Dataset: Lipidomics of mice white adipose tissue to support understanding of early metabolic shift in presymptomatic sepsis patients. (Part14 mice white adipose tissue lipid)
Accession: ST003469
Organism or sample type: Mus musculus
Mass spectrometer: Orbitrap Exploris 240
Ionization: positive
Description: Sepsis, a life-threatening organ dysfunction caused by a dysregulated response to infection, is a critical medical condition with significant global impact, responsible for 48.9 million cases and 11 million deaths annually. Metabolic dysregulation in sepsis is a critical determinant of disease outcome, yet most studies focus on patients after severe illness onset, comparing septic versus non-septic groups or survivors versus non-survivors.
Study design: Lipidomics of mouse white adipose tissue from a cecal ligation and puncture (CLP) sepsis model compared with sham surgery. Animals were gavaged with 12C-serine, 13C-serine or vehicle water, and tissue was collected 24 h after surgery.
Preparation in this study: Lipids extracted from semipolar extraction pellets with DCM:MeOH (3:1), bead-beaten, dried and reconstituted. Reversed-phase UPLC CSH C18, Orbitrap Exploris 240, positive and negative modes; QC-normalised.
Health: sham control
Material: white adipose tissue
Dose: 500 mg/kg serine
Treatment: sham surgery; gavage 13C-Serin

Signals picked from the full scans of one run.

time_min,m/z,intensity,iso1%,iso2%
7.49,766.568,3.2e6,50,-
7.49,577.519,1.6e6,42,-
7.49,652.514,8.5e5,44,-
7.50,880.262,1.5e6,81,-
7.50,802.596,1.5e6,59,22
7.50,817.193,1.2e6,-,-
7.50,818.193,1.2e6,66,38
7.50,816.262,1.1e6,70,66
7.50,580.495,8.9e5,42,-
7.50,894.276,8.0e5,69,67
7.50,558.486,7.8e5,43,-
7.51,908.294,1.6e6,85,66
7.51,881.262,1.1e6,-,-
7.51,690.540,1.0e6,32,-
7.52,750.540,1.5e6,-,-
7.52,536.504,1.5e6,41,-
7.52,788.544,8.7e5,-,-
7.52,736.528,6.9e5,41,-
7.53,728.557,1.8e6,56,-
7.53,722.556,1.5e6,-,-
7.53,820.584,1.4e6,51,-
7.53,882.260,1.0e6,60,-
7.53,518.493,9.1e5,52,-
7.53,655.570,7.9e5,48,-
7.54,830.567,6.0e6,49,-
7.54,700.578,1.8e6,44,15
7.54,846.540,1.6e6,55,-
7.54,456.441,8.8e5,43,-
7.55,836.198,9.7e5,81,-
7.55,751.545,7.1e5,-,-
7.56,778.047,9.0e5,-,-
7.56,771.574,6.8e5,-,-
7.58,720.553,3.6e6,48,-
7.58,698.512,1.8e6,52,-
7.58,759.501,1.4e6,-,-
7.58,781.055,7.6e5,-,-
7.59,796.525,5.1e6,51,20
7.59,770.568,1.6e6,-,-
7.59,842.522,1.5e6,59,-
7.59,767.580,1.5e6,-,-
